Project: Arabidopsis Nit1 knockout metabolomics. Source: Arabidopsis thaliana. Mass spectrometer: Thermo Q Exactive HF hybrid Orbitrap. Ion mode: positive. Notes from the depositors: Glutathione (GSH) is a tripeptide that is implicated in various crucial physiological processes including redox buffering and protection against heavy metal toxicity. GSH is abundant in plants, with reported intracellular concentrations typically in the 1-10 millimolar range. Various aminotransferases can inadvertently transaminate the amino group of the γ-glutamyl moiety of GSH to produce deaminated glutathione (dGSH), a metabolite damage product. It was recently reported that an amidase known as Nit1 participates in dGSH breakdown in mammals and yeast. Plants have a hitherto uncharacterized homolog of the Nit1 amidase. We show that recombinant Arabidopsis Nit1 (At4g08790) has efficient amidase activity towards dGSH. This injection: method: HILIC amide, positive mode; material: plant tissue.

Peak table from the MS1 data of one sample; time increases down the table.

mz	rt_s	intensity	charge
219.0590	141	3.2e6	1
130.0653	141	1.8e6	-
381.1120	141	1.7e6	1
182.1906	141	1.3e6	-
291.0835	141	9.6e5	-
419.0678	141	7.7e5	1
274.2745	141	7.1e5	-
173.0712	142	2.6e6	-
118.0653	142	2.0e6	-
370.1222	142	4.3e6	-
418.2077	142	2.8e6	-
370.0961	142	2.6e6	1
336.1082	142	2.5e6	-
146.0603	142	1.9e6	1
91.0544	142	1.7e6	-
239.1281	142	1.5e6	-
355.1032	142	1.1e6	1
188.0920	142	1.0e6	-
147.0766	142	8.9e5	-
170.0814	142	8.9e5	-
207.0767	142	8.7e5	-
373.0827	142	7.2e5	-
120.0657	142	5.9e5	-
139.0755	142	5.8e5	-
174.1128	142	5.6e5	-
130.0653	144	4.1e6	1
223.1332	144	2.2e6	1
354.1010	144	1.6e6	-
207.1785	144	1.5e6	-
192.0476	144	1.3e6	1
162.0373	144	7.6e5	-
350.1238	144	6.2e5	1
149.0296	144	5.4e5	-
351.1013	144	4.6e6	1
118.0653	144	2.6e6	-
160.0759	144	2.4e6	1
384.1117	144	2.4e6	1
389.0574	144	2.2e6	1
274.1409	144	1.3e6	-
184.0607	144	1.2e6	-
122.0966	144	1.1e6	-
385.1862	144	9.1e5	1
205.1226	144	8.7e5	-
392.0570	144	7.2e5	-
396.1594	144	6.4e5	-
320.1132	144	5.9e5	-
345.1447	144	5.8e5	-
402.2129	144	5.7e5	-
316.2123	145	3.7e6	1
183.0655	146	3.8e6	1
257.1023	146	2.6e6	1
147.0443	146	1.8e6	-
316.1396	146	1.3e6	-
137.0599	146	1.3e6	-
109.0432	146	1.1e6	-
464.2131	146	9.2e5	1
155.0704	146	8.4e5	-
109.0456	146	6.1e5	-
383.0744	146	5.9e5	-
179.0705	146	5.7e5	-
366.1764	146	5.5e5	-
132.1021	147	6.9e5	-
191.1433	148	3.0e6	1
116.1436	148	2.4e6	1
145.0497	148	1.6e6	-
97.0286	148	1.4e6	-
133.1013	148	1.4e6	1
117.0370	148	1.2e6	-
237.1336	148	1.0e6	1
127.0391	148	9.3e5	-
111.0918	148	7.1e5	-
254.1602	148	4.1e6	1
85.0286	148	1.1e6	-
330.1045	148	9.5e5	-
163.0603	148	7.1e5	-
149.1367	149	1.8e6	-
151.1401	149	8.3e5	-
77.0390	150	5.7e5	-
266.1602	150	1.3e6	-
223.0539	150	7.7e5	-
274.2745	150	5.6e5	-
431.3930	150	2.9e6	1
164.0742	150	2.5e6	1
119.0527	151	3.8e6	-
101.0599	151	7.5e5	-
196.0642	152	3.3e6	-
302.1239	152	3.1e6	-
242.0874	152	2.3e6	-
209.1540	152	2.2e6	1
388.2006	152	2.1e6	1
271.1656	152	1.6e6	-
364.1972	152	1.3e6	1
369.1914	152	1.1e6	1
285.0973	152	8.8e5	1
156.1022	152	8.1e5	-
383.1455	152	7.3e5	1
285.1338	152	6.6e5	-
189.0580	152	6.4e5	-
119.1260	153	8.5e5	-
403.3616	154	2.7e6	1
417.1333	154	4.2e6	1
147.0476	154	3.8e6	-
281.1599	154	3.4e6	1
119.1069	154	2.9e6	1
192.0657	154	2.9e6	1
165.1276	154	1.9e6	-
387.2019	154	1.8e6	-
373.1432	154	1.4e6	1
189.1276	154	1.2e6	1
183.1383	154	1.1e6	-
107.0857	154	1.1e6	-
92.0370	154	9.7e5	-
124.0871	154	9.5e5	-
234.1340	154	8.3e5	-
147.1170	154	8.0e5	-
123.0806	154	7.8e5	-
176.0708	154	6.7e5	-
149.0963	154	6.4e5	-
167.1069	154	6.0e5	-
425.1578	154	5.8e5	1
128.1435	154	2.7e6	1
321.1085	154	8.2e5	-
238.0535	154	6.2e5	-
178.1341	154	5.6e5	-
214.1022	155	7.7e5	-
408.5161	156	7.2e5	-
146.1178	156	4.4e6	1
237.1125	156	3.4e6	1
74.0966	156	1.2e6	-
106.0501	156	8.2e5	-
101.8448	156	7.0e5	-
102.4119	156	6.9e5	-
61.0399	157	5.0e6	-
375.3303	157	3.1e6	1
130.0653	158	2.9e6	-
535.1820	158	2.0e6	1
371.2071	158	2.0e6	1
116.0708	158	1.9e6	-
336.1083	158	1.8e6	1
359.1707	158	1.8e6	1
387.1217	158	1.4e6	1
808.3035	158	1.3e6	1
146.0604	158	1.3e6	-
92.0370	158	1.2e6	-
133.1014	158	1.1e6	-
221.1176	158	8.6e5	-
318.0979	158	7.6e5	-
310.1322	158	6.3e5	-
399.1520	158	6.2e5	-
366.1765	158	5.6e5	-
197.0675	158	5.5e5	-
125.1075	158	6.1e5	-
197.1176	159	1.1e6	1
252.1093	159	1.1e6	-
288.1447	159	3.0e6	1
350.2180	159	1.9e6	1
170.0814	159	1.3e6	-
342.2129	159	6.8e5	-
385.1863	159	5.6e5	-
178.0899	161	3.7e6	-
130.0653	161	3.6e6	-
207.0768	161	3.6e6	1
254.1602	161	3.5e6	1
118.0653	161	2.3e6	-
116.0708	161	1.3e6	-
161.0633	161	1.0e6	-
176.1471	161	1.0e6	-
237.1336	161	1.0e6	1
205.1227	161	8.6e5	1
163.0604	161	7.0e5	-
442.1715	161	6.3e5	1
247.1081	162	4.6e6	1
132.1021	162	1.6e6	-
83.0605	162	1.5e6	-
103.0578	162	1.4e6	-
181.0861	162	6.5e5	-
128.0530	163	4.3e6	1
88.0759	163	3.5e6	-
322.0774	163	2.2e6	1
223.1332	163	1.6e6	1
192.0507	163	1.3e6	-
245.0959	163	8.2e5	-
132.0657	163	8.0e5	-
114.0552	163	7.7e5	-
239.1282	163	7.6e5	-
231.0439	163	7.4e5	-
284.1134	163	6.9e5	-
123.9410	163	6.6e5	-
352.1509	164	3.0e6	1
341.1713	164	9.3e5	-
173.0712	164	7.5e5	-
278.1239	164	7.3e5	-
146.1541	164	6.6e5	-
80.1342	165	2.3e6	-
118.0653	166	1.9e6	-
111.0918	166	1.4e6	-
214.0804	166	6.7e5	-
116.1072	166	6.0e5	-
216.0858	167	4.5e6	-
118.1228	168	9.6e5	-
